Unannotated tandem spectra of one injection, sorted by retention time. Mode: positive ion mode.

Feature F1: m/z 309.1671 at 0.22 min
128.071 7, 130.088 6, 164.930 6, 174.896 13, 180.904 21, 196.879 100, 212.853 35

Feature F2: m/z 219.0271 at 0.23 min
98.096 4, 104.108 6, 118.089 5, 118.922 7, 136.932 14, 144.103 100, 145.107 5, 154.943 17, 158.118 39, 159.122 5, 160.097 8, 172.953 7, 190.961 4, 200.128 13, 217.121 5

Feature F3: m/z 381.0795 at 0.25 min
110.069 4, 118.086 5, 128.070 5, 136.065 7, 136.930 6, 138.055 5, 142.948 4, 144.102 38, 154.941 9, 164.933 33, 174.896 5, 180.906 9, 182.902 14, 185.072 5, 186.011 8, 190.960 5, 196.877 27, 198.881 4, 199.112 4, 202.041 4, 202.066 5, 203.053 100, 204.021 4, 212.851 9, 232.114 5, 264.106 4, 266.874 5, 282.997 5, 347.097 22, 348.103 7, 365.137 4, 379.122 21, 379.176 4, 381.077 4

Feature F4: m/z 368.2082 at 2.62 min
79.056 3, 97.067 2, 101.061 2, 110.072 4, 147.091 3, 156.084 3, 166.082 3, 182.082 2, 190.047 2, 192.088 2, 204.137 3, 211.107 3, 220.135 4, 222.113 3, 223.121 15, 224.117 4, 232.134 9, 233.137 4, 236.130 3, 237.142 2, 250.143 10, 251.142 3, 253.082 3, 268.153 14, 269.157 3, 306.171 9, 337.189 7, 368.208 100

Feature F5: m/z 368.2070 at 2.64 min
110.071 4, 164.075 4, 223.120 18, 232.132 8, 250.144 12, 263.946 4, 268.155 9, 269.158 4, 324.192 4, 353.182 5, 366.199 4, 366.233 5, 368.209 100

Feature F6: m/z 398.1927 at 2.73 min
110.072 18, 111.068 7, 129.103 6, 134.062 5, 136.076 5, 156.081 11, 174.059 10, 202.049 4, 213.059 4, 299.133 5, 306.183 4, 316.167 11, 317.166 7, 334.175 26, 335.160 5, 337.181 8, 352.186 100, 353.191 15, 354.204 5, 395.227 6, 398.192 46

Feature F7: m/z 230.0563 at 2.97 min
110.074 10, 132.045 99, 133.048 13, 133.103 5, 140.107 8, 151.113 5, 155.068 9, 157.041 21, 158.049 5, 159.053 7, 181.083 8, 182.081 12, 184.086 6, 185.065 5, 187.050 100, 188.054 8, 200.092 22, 213.032 23, 230.057 26

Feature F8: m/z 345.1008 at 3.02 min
107.049 9, 112.076 7, 123.044 9, 133.065 4, 135.041 5, 140.071 5, 147.046 7, 160.040 17, 161.057 8, 163.076 4, 172.041 5, 178.050 27, 184.135 6, 207.082 5, 211.076 17, 219.083 6, 225.092 7, 235.076 17, 237.092 6, 239.073 12, 253.087 34, 254.090 6, 257.080 6, 263.071 100, 264.075 22, 265.090 5, 279.067 6, 281.083 34, 283.100 4, 291.067 7, 302.201 9, 308.226 5, 309.079 11, 328.217 5, 329.117 5

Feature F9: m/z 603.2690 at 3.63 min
124.076 12, 130.087 5, 136.076 8, 162.063 6, 177.054 6, 209.046 5, 226.069 5, 227.061 32, 228.070 7, 245.070 60, 246.070 9, 262.126 6, 263.082 67, 264.081 13, 285.128 5, 289.184 5, 291.167 5, 293.167 7, 295.152 5, 297.134 6, 303.140 5, 313.106 5, 329.100 5, 331.112 7, 331.156 8, 365.146 6, 411.181 5, 415.164 100, 416.167 21, 417.163 8, 417.194 8, 431.119 5, 433.178 7, 444.170 5, 601.257 8, 601.363 6

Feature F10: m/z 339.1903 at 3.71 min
136.077 37, 164.072 100, 165.074 10, 182.082 14

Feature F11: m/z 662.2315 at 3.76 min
267.103 21, 268.105 5, 295.097 100, 296.100 19, 313.108 11

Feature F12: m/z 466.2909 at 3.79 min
84.080 4, 95.089 4, 110.072 90, 123.047 5, 125.093 5, 126.089 6, 133.063 5, 133.102 4, 136.062 15, 144.104 5, 145.065 5, 156.078 100, 157.080 11, 159.119 5, 167.079 4, 171.102 5, 173.061 4, 206.086 6, 255.076 4, 267.103 6, 279.171 4, 402.281 6, 420.280 12, 448.278 5, 463.269 6, 464.276 22, 466.289 77

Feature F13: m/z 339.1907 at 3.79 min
136.076 28, 137.079 5, 164.071 100, 165.075 7, 182.083 11

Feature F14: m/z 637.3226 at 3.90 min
287.139 6, 305.150 7, 343.166 30, 344.174 100, 345.178 23, 469.259 20, 470.261 7, 512.238 15, 513.242 4, 637.325 40

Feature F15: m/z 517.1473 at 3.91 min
86.098 8, 121.103 6, 126.093 5, 130.088 6, 131.087 7, 136.068 7, 155.106 5, 156.075 6, 189.059 4, 212.042 5, 213.091 9, 232.091 5, 239.120 7, 253.102 7, 270.183 5, 271.120 4, 291.114 5, 301.125 5, 333.070 9, 337.134 4, 353.102 4, 363.157 6, 399.184 5, 423.110 4, 425.135 7, 435.288 5, 437.288 5, 473.160 11, 496.339 6, 501.111 5, 514.277 5, 514.334 4, 514.765 5, 515.216 5, 515.290 11, 517.145 100

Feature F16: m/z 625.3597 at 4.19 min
344.173 8, 468.250 21, 469.253 8, 477.989 5, 540.006 12, 593.333 16, 594.337 7, 622.028 100, 623.032 24

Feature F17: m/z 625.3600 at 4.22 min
468.250 6, 477.989 5, 540.007 13, 593.335 4, 622.028 100, 623.032 25

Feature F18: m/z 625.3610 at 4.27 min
344.174 6, 393.972 4, 468.250 17, 469.253 5, 477.990 5, 540.007 14, 558.018 5, 593.333 12, 594.337 5, 622.029 100, 623.031 25

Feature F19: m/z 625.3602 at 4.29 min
344.175 7, 468.250 16, 469.253 5, 477.989 6, 540.006 14, 558.016 4, 593.333 10, 594.338 4, 622.029 100, 623.032 25

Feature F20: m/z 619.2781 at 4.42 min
148.077 5, 287.140 8, 289.155 11, 289.944 8, 329.957 4, 331.955 11, 351.960 9, 353.957 4, 373.969 4, 393.971 20, 395.970 4, 413.977 14, 415.972 12, 455.988 20, 457.986 5, 475.995 21, 477.991 39, 540.007 100, 541.009 9, 558.018 32

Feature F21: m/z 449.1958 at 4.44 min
105.069 12, 107.048 8, 110.072 16, 119.088 5, 121.065 4, 121.102 5, 131.087 4, 133.066 100, 134.069 8, 136.062 64, 137.049 9, 137.061 9, 145.066 25, 145.101 5, 156.078 12, 159.120 5, 171.081 9, 175.075 5, 187.075 7, 239.107 17, 265.122 10, 275.107 5, 276.109 4, 281.121 5, 291.110 5, 319.133 5, 337.146 4, 404.291 19, 406.304 6, 407.308 5, 413.176 4, 414.173 4, 415.154 4, 431.177 4, 446.281 13, 447.260 10

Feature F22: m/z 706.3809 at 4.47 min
107.050 4, 123.042 5, 137.059 4, 191.073 5, 269.079 4, 289.125 8, 301.120 4, 348.161 4, 351.216 15, 352.220 7, 353.228 4, 357.139 4, 363.180 6, 365.199 9, 367.172 5, 367.212 4, 368.212 4, 379.176 7, 379.218 4, 381.182 7, 381.224 4, 392.084 4, 395.199 5, 397.193 4, 397.224 6, 399.269 4, 417.180 4, 439.187 4, 507.235 4, 581.297 17, 582.302 5, 686.400 4, 703.295 4, 703.391 5, 704.394 6, 706.381 100

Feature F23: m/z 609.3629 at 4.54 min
126.092 5, 180.104 7, 319.164 6, 351.214 6, 359.197 19, 360.200 6, 484.281 32, 485.285 12, 486.277 7, 487.280 100, 488.284 19, 607.332 4, 609.365 26

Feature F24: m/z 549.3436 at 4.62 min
299.177 45, 300.184 100, 301.188 20, 424.260 12, 425.268 19, 426.271 5, 549.344 29

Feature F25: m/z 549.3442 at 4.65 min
299.177 51, 300.184 100, 301.187 23, 424.260 10, 425.265 18, 426.274 7, 549.344 29

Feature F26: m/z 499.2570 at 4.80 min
251.098 6, 269.107 40, 270.108 5, 287.117 57, 288.119 7, 305.128 100, 306.131 14, 323.137 8, 386.270 8, 404.279 6, 499.258 13

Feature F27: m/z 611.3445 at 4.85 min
108.079 5, 126.091 4, 150.092 41, 151.095 4, 168.103 100, 169.106 8, 233.162 7, 275.175 46, 276.177 8, 293.186 77, 294.189 18, 323.188 6, 611.352 7

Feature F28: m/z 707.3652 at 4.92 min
126.091 2, 290.101 10, 291.107 2, 343.164 3, 344.175 2, 379.163 3, 397.175 5, 415.182 2, 421.175 5, 422.179 2, 439.185 15, 440.190 3, 457.199 14, 458.198 3, 504.255 3, 522.263 4, 523.259 2, 546.260 3, 564.270 10, 565.272 4, 568.266 2, 582.281 39, 583.285 14, 584.285 4, 671.339 2, 672.337 2, 689.353 3, 690.355 2, 707.364 100

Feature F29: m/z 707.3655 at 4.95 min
187.114 2, 275.180 2, 290.102 12, 291.109 3, 339.128 2, 343.168 3, 344.176 2, 379.162 4, 386.183 2, 393.180 2, 395.240 2, 397.176 7, 415.188 2, 421.176 7, 439.185 15, 440.192 4, 457.196 16, 458.203 5, 470.261 3, 504.251 3, 505.253 2, 522.258 7, 547.268 2, 564.269 11, 565.274 4, 568.267 2, 580.265 3, 582.281 37, 583.286 13, 584.288 2, 671.338 3, 689.361 3, 704.379 2, 705.346 4, 705.461 2, 707.365 100

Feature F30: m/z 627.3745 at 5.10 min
150.094 6, 157.104 5, 189.130 4, 192.103 70, 193.105 8, 210.114 74, 221.119 4, 275.174 4, 291.119 5, 295.149 7, 317.204 4, 335.198 28, 336.202 7, 347.187 5, 353.229 7, 478.003 6, 479.995 4, 541.012 5, 542.010 15, 560.020 6, 567.266 4, 571.300 4, 623.030 8, 624.034 100, 624.385 6, 625.032 15, 625.297 7, 625.362 5, 627.381 6

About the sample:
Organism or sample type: Ceratotherium simum simum
Mass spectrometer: maXis
Preparation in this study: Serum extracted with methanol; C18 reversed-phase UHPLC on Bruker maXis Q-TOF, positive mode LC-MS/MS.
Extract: methanol
Material: serum
Title: SD Zoo - Rhino serum - 2020
